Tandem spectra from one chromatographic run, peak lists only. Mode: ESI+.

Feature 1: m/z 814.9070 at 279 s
337.2466|128
462.2670|820
463.2669|191
464.2718|129
480.2717|440
481.2791|208
498.2903|445
499.2922|100
500.3169|107
516.2988|249
517.2957|105
520.2686|126
538.2787|999
539.2817|317

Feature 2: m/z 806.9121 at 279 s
337.2588|151
462.2655|999
463.2680|364
480.2749|634
481.2812|386
482.2791|186
498.2878|642
499.2855|180
516.2957|270
520.2664|170
538.2808|966
539.2779|335
540.2795|129
560.2635|122

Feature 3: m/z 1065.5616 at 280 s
462.2650|996
463.2644|353
480.2734|626
481.2740|263
498.2882|999
516.2958|968
517.2986|495
533.3195|408
538.2864|773
539.2781|291
1031.5920|359
1051.5314|538
1053.5735|507
1054.5675|286

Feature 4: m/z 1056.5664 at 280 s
462.2658|300
480.2784|284
498.2912|372
499.2914|171
516.2961|471
533.3238|153
538.2789|999
539.2816|394
540.2812|172
1031.5872|243
1032.5973|173
1033.6036|112
1053.5774|700
1054.5782|495

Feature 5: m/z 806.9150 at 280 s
337.2488|148
462.2624|999
463.2683|322
464.2684|206
480.2764|641
481.2801|310
482.2762|230
498.2912|559
516.2889|209
520.2717|144
538.2765|878
539.2812|334
540.2830|150
560.2636|183

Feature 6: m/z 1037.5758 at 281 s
462.2659|670
463.2720|380
480.2729|624
481.2774|470
498.2874|773
499.2907|811
500.2920|403
516.2955|978
517.3000|575
538.2780|612
1031.6003|404
1032.5865|407
1033.5940|999
1034.6016|555

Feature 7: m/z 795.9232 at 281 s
337.2489|136
462.2650|999
463.2694|268
464.2720|149
480.2759|426
481.2791|205
482.2772|76
498.2869|472
499.2878|167
500.2800|60
516.2945|329
538.2783|882
539.2825|308
540.2814|119

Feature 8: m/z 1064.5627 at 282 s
462.2636|491
480.2736|705
498.2831|859
499.2886|483
516.2954|804
517.3022|376
533.3229|321
538.2751|999
1031.5840|314
1032.5935|241
1051.5284|429
1053.5651|313
1054.5751|230
1062.0703|268

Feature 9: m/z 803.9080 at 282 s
462.2650|999
463.2690|385
464.2688|140
480.2766|831
481.2829|225
482.2856|129
498.2852|596
499.2873|156
516.2997|372
517.3002|122
520.2646|114
538.2786|673
539.2831|184
560.2573|129

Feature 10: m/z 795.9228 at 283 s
337.2497|177
462.2656|999
463.2664|352
464.2718|115
480.2770|715
481.2830|218
482.2774|138
498.2853|653
499.2940|157
516.2975|331
517.2943|151
538.2805|871
539.2832|275
560.2565|105

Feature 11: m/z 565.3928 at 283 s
86.1003|79
156.0792|90
158.0950|87
175.1165|101
183.1499|87
337.2496|101
500.2098|89
516.1829|131
534.1906|73
552.2109|74
554.2410|207
555.2333|190
562.2630|115
565.3923|999

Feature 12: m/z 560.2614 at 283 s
110.0745|60
227.1760|57
242.0041|73
263.1420|53
337.2516|126
462.2730|66
506.2249|121
516.1821|97
524.2372|119
554.2433|198
555.2494|102
557.2368|51
558.2390|240
560.2621|999

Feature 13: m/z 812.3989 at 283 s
413.2682|114
462.2690|578
463.2689|323
480.2762|426
481.2827|162
498.2862|414
516.3010|407
520.2612|185
538.2766|999
539.2843|380
540.2865|124
554.2444|160
802.8848|112
812.3875|117

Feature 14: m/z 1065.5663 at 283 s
462.2632|532
463.2673|298
480.2757|794
481.2802|238
498.2843|999
516.3000|699
517.2993|277
538.2823|657
539.2940|267
1031.6046|251
1032.5819|180
1033.5972|272
1051.5319|555
1053.5670|206

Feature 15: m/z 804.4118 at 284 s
337.2523|131
462.2664|943
463.2679|425
464.2713|150
480.2747|999
481.2715|251
498.2852|671
499.2906|147
516.2961|444
517.2958|131
520.2733|136
538.2828|723
539.2855|221
554.2430|166

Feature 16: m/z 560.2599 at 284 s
173.1289|41
319.2420|50
337.2506|84
338.2543|51
500.2110|40
506.2236|76
516.1826|74
524.2372|114
536.2324|49
554.2417|181
555.2509|50
557.2617|51
558.2377|174
560.2612|999

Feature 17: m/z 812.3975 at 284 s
243.1768|74
462.2659|535
463.2676|205
480.2784|310
481.2864|109
498.2891|233
499.2874|88
516.2886|146
520.2700|117
533.3286|140
538.2791|999
539.2808|206
540.2627|80
554.2429|184

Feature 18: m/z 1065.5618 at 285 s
462.2657|687
463.2678|339
480.2753|855
498.2878|701
499.2872|393
516.2983|999
517.3040|249
533.3237|301
538.2795|876
539.2766|367
1031.5908|349
1051.5286|674
1052.5237|251
1053.5631|420

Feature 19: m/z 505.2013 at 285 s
146.1030|54
147.1167|40
173.0553|46
175.1170|48
197.1243|41
199.0260|73
199.1478|45
229.1444|53
277.1561|55
329.1713|999
330.1772|131
331.1795|59
337.2527|53
505.2022|225

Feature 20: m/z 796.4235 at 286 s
337.2455|164
462.2643|587
463.2711|218
464.2741|141
480.2803|553
481.2782|135
498.2859|509
499.2910|170
516.2994|245
520.2699|108
538.2770|999
539.2833|259
540.2826|104
554.2472|240

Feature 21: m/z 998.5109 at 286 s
337.2498|96
338.2564|44
462.2663|999
463.2710|300
464.2664|83
480.2759|711
481.2799|164
482.2798|92
498.2867|518
499.2896|111
500.2867|61
516.2979|217
517.2996|85
538.2773|33

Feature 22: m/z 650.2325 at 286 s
119.0867|24
129.1080|34
177.0567|35
276.1268|23
337.2479|25
462.2572|46
536.2358|36
554.2455|999
555.2495|302
556.2473|126
557.2676|22
558.2292|25
572.2548|83
573.2594|40

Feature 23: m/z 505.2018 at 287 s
105.0762|47
120.0838|28
148.0017|51
151.0802|95
173.0599|33
199.0232|62
200.0243|29
229.1251|50
277.1485|79
329.1695|999
330.1734|186
371.1931|33
503.3280|36
505.2002|310

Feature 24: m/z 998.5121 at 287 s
337.2514|121
462.2657|999
463.2684|224
464.2726|108
480.2757|601
481.2777|221
482.2838|81
498.2866|504
499.2898|193
500.2896|54
516.2964|248
517.2985|61
538.2783|76
560.2576|69

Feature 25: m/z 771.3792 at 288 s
180.1034|791
181.1051|119
303.1693|999
304.1717|214
305.1840|144
356.1313|701
357.1356|111
462.2664|649
463.2687|195
470.2690|88
480.2740|253
481.2173|163
482.2243|70
498.2927|101

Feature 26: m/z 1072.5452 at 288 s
462.2616|344
480.2753|288
498.2834|426
516.3004|311
533.3157|253
538.2792|473
539.2803|167
1051.5281|526
1052.5359|390
1053.5701|486
1054.5696|220
1055.5529|172
1069.5430|999
1070.5354|764

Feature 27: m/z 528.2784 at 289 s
126.0244|181
148.0096|204
299.2350|227
337.2532|724
338.2575|276
413.2689|179
462.2622|999
463.2679|357
464.2806|636
465.2871|241
480.2778|217
502.2543|514
520.2675|391
521.2782|182

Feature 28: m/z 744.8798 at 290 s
86.1005|87
130.0520|209
147.0798|999
185.1668|210
213.1604|139
242.1516|93
260.1597|758
342.1852|130
355.2476|128
462.2638|77
488.2512|766
489.2583|140
490.2646|104
554.2500|122

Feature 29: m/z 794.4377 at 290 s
263.1401|175
337.2522|171
419.2262|171
462.2671|999
463.2708|291
464.2755|218
480.2756|389
498.2904|216
504.3125|141
520.2737|198
538.2848|369
539.2898|179
554.2467|416
560.2697|145

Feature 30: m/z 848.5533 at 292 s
279.2326|60
337.2524|243
338.2645|54
462.2653|999
463.2691|288
464.2775|102
480.2767|544
481.2712|86
482.2729|63
498.2882|234
538.2778|61
554.2614|105
560.2687|65
807.9924|96

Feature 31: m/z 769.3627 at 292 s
166.0883|49
180.1037|543
181.1074|61
291.1706|86
303.1689|999
304.1723|215
356.1378|36
462.2647|127
463.2684|38
468.2468|69
479.2022|200
480.2017|50
554.2428|37
644.2740|49

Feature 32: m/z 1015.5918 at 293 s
337.2504|146
462.2663|908
463.2694|354
464.2769|212
480.2746|999
481.2783|359
482.2868|171
498.2854|758
499.2860|256
500.2910|147
516.2937|524
517.3040|194
518.2908|94
538.2808|193

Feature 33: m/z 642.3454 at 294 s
171.1195|62
180.1101|64
185.1269|87
201.1314|59
303.1621|62
305.2086|243
407.2441|75
466.3134|408
467.3204|103
554.2399|999
555.2472|132
572.2612|84
601.2665|62
642.3428|132

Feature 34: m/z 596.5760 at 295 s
129.1060|166
235.1087|570
240.1323|99
263.1036|282
284.1719|149
355.2054|93
462.2626|206
554.2429|999
555.2359|457
556.2332|118
557.2333|100
572.2559|262
574.2391|108
594.2709|103

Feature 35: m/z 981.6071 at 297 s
412.2826|892
413.2862|308
430.2930|999
431.2961|310
448.3033|640
449.3052|220
462.2645|580
463.2678|192
466.3141|882
467.3157|357
480.2801|488
498.2896|441
499.2928|125
516.2984|229

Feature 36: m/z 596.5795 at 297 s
235.1062|853
236.1138|116
240.1359|222
263.1021|443
264.1000|156
284.1677|123
318.1418|147
364.1469|159
412.2824|178
462.2669|152
554.2392|999
555.2364|431
556.2275|121
572.2602|189

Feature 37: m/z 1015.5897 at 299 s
337.2513|122
462.2647|880
463.2654|219
464.2757|500
465.2801|150
480.2743|999
481.2744|245
482.2907|320
498.2845|916
499.2894|314
500.2950|124
516.3014|358
517.3010|171
538.2822|106

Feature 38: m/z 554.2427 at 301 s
148.0095|25
184.0712|16
199.1498|15
457.3239|12
484.2442|30
500.2087|32
502.2639|16
518.2051|43
519.2014|16
520.2528|19
536.2305|153
537.2333|58
538.2427|25
554.2438|999

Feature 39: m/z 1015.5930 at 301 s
462.2646|999
463.2631|215
464.2784|755
465.2808|243
480.2757|720
481.2794|293
482.2866|430
483.2884|97
498.2863|680
499.2898|191
500.2993|230
516.2962|358
517.3003|99
1015.5980|102

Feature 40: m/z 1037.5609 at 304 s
462.2634|321
464.2782|714
465.2843|249
480.2703|220
482.2902|282
498.2864|149
500.2982|164
516.2963|211
520.2678|265
522.2839|999
523.2898|316
538.2781|769
539.2839|220
965.4996|139

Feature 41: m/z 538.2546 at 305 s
148.0061|313
337.2497|27
395.2527|83
413.2629|84
484.2475|132
485.2513|51
500.2100|30
502.2353|105
502.2545|122
503.2472|28
520.2407|185
521.2383|56
536.2313|113
538.2490|999

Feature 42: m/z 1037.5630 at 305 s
462.2641|219
464.2811|686
465.2857|220
480.2741|236
482.2876|321
498.2891|258
500.3010|200
520.2679|178
522.2863|999
523.2893|254
538.2800|722
539.2845|233
965.5044|155
1037.5699|175

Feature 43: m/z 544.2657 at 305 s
148.0051|50
150.0034|36
508.2443|68
518.1950|41
518.2191|41
520.2368|65
526.2509|71
527.2529|36
536.2360|60
538.2520|168
539.2543|54
540.2669|36
542.2507|110
544.2657|999

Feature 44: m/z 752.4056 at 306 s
156.0817|125
235.1104|180
263.1071|275
336.1580|127
364.1529|257
464.2787|999
465.2833|265
480.2750|120
482.2951|310
483.2936|171
500.3002|248
522.2798|96
538.2634|118
554.2408|84

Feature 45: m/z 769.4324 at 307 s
462.2671|156
464.2826|999
465.2821|235
480.2768|152
482.2889|232
483.3000|142
484.2975|63
498.2925|154
500.3035|223
502.3052|69
520.2738|70
522.2842|471
523.2838|116
538.2823|203

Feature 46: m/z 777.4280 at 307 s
462.2656|194
463.2691|113
464.2794|999
465.2863|292
480.2749|223
482.2924|296
498.2849|92
500.3027|375
501.3104|94
516.2959|102
522.2839|506
523.2853|214
524.2869|102
538.2791|272

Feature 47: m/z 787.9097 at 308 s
462.2661|347
463.2621|115
464.2818|999
465.2770|296
480.2812|265
482.2922|556
498.2894|130
500.3021|490
504.2746|187
522.2839|564
523.2936|338
538.2800|417
539.2886|129
554.2393|144

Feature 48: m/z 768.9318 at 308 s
301.1524|92
303.1740|117
462.2624|162
464.2807|999
465.2826|306
480.2761|94
481.2878|81
482.2904|270
500.2971|315
501.3085|123
504.2708|98
522.2839|578
523.2863|163
538.2702|133

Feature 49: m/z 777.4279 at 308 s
462.2684|147
463.2651|90
464.2805|999
465.2830|357
466.2786|106
480.2754|131
482.2906|316
498.2891|122
500.3051|306
504.2790|78
522.2874|342
523.2823|124
538.2828|144
539.2788|85

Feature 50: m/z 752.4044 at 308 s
201.1312|109
318.1419|93
364.1482|151
365.1508|101
431.2788|114
464.2816|999
465.2760|191
466.2817|134
482.2891|124
483.2852|130
500.3043|239
501.2967|90
538.2458|160
554.2316|92

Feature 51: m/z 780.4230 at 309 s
462.2757|147
464.2805|999
465.2836|260
466.2811|80
482.2924|294
483.2924|109
500.3029|314
501.3105|73
522.2852|441
523.2852|161
524.2845|111
538.2753|145
544.2712|166
554.2316|72

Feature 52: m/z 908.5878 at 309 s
228.1331|24
464.2815|999
465.2821|341
466.2870|94
480.2809|27
482.2890|318
483.2920|78
500.3060|271
501.3046|119
502.3033|71

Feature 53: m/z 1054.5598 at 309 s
464.2816|999
465.2822|230
480.2813|200
500.2962|443
504.2645|208
522.2871|974
523.2899|276
538.2783|888
539.2791|213
544.2656|352
554.2468|193
1037.5580|448
1038.5583|205
1054.5586|292

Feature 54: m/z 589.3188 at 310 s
116.0726|77
176.1111|162
201.1232|95
220.0970|999
221.0961|150
229.1606|117
289.1599|82
289.1829|101
317.1910|81
333.1768|160
522.2289|77
538.2377|137
552.2365|143
554.2369|101

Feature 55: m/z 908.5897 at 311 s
148.0068|82
339.2669|98
464.2792|999
465.2806|381
466.2911|112
482.2904|326
483.2955|158
484.2985|87
500.3043|328
501.3009|99
504.2821|76
522.2842|180
523.2847|95
538.2527|75

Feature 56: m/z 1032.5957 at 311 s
462.2664|410
463.2762|127
464.2790|999
465.2815|313
480.2729|260
482.2901|381
498.2867|336
500.2998|653
516.2957|132
517.2974|115
522.2796|465
523.2833|159
538.2750|253
544.2593|120

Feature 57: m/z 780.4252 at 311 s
462.2653|73
463.2780|75
464.2801|999
465.2822|303
466.2842|81
480.2773|138
482.2925|164
500.3015|281
504.2552|69
522.2838|375
523.2813|136
538.2794|266
539.2814|69
544.2620|97

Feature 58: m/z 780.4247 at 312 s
462.2592|145
464.2807|999
465.2840|406
466.2853|88
480.2742|88
482.2878|289
483.2912|135
500.2975|227
501.3052|149
504.2722|91
522.2869|391
523.2822|152
538.2804|180
544.2601|100

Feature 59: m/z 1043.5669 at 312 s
464.2801|899
465.2861|137
482.2940|447
498.2769|214
500.2998|999
501.3054|291
516.3068|199
522.2812|476
523.2894|242
538.2770|257
544.2527|287
1023.5837|179
1039.5818|302
1043.5596|421

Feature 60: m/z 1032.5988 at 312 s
462.2654|499
464.2812|999
465.2842|253
480.2793|389
482.2885|482
498.2873|463
499.2918|142
500.3002|676
501.3137|157
516.2950|190
522.2844|517
523.2830|173
538.2769|246
544.2640|136

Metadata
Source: Mus musculus
Instrument: maXis 4G
Preparation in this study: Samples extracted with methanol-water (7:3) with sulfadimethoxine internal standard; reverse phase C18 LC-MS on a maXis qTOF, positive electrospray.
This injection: extract: methanol-water (7:3); material: jejunum; treatment: PLT bile acid gavage
Study: Bile acids gavage experiment
Repository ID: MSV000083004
